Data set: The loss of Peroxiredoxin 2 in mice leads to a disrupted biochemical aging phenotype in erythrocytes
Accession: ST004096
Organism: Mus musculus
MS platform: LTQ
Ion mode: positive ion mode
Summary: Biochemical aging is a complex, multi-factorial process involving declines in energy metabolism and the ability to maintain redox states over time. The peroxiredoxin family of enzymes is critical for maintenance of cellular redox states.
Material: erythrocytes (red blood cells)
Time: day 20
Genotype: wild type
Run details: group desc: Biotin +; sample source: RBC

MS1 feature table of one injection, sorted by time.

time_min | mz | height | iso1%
1.82 | 121.1 | 5.8e4 | -
1.82 | 217.1 | 4.6e4 | -
1.82 | 105.1 | 3.1e4 | -
1.82 | 104.2 | 1.8e4 | -
1.82 | 122.1 | 1.4e4 | -
1.82 | 214.1 | 1.6e4 | -
1.82 | 189.1 | 1.3e4 | -
1.83 | 185.1 | 7.1e4 | -
1.83 | 186.1 | 5.5e4 | -
1.83 | 216.2 | 1.4e4 | -
1.83 | 160.1 | 1.3e4 | -
1.84 | 302.2 | 2.9e4 | -
1.84 | 233.3 | 1.9e4 | -
1.85 | 567.2 | 3.5e4 | -
1.85 | 305.1 | 2.3e4 | 16
1.85 | 369.3 | 1.8e4 | -
1.85 | 446.2 | 1.5e4 | -
1.85 | 309.2 | 1.1e4 | -
1.85 | 287.1 | 1.0e4 | -
1.86 | 234.0 | 5.6e4 | -
1.86 | 243.3 | 2.7e4 | -
1.86 | 280.0 | 2.4e4 | -
1.86 | 380.2 | 1.8e4 | -
1.86 | 308.1 | 1.5e4 | -
1.86 | 389.8 | 1.1e4 | -
1.87 | 330.1 | 8.3e4 | 19
1.87 | 322.1 | 1.0e4 | -
1.88 | 142.2 | 1.1e4 | -
1.89 | 475.2 | 1.5e4 | -
1.89 | 419.2 | 1.3e4 | 36
1.89 | 225.1 | 2.4e4 | -
1.89 | 235.1 | 1.5e4 | -
1.90 | 121.1 | 5.5e4 | -
1.91 | 380.1 | 4.2e4 | 19
1.91 | 410.9 | 2.0e4 | -
1.94 | 394.5 | 6.1e4 | -
1.96 | 436.1 | 7.5e4 | 26
1.96 | 410.1 | 1.5e4 | -
1.97 | 217.1 | 5.2e4 | -
1.97 | 211.3 | 3.7e4 | -
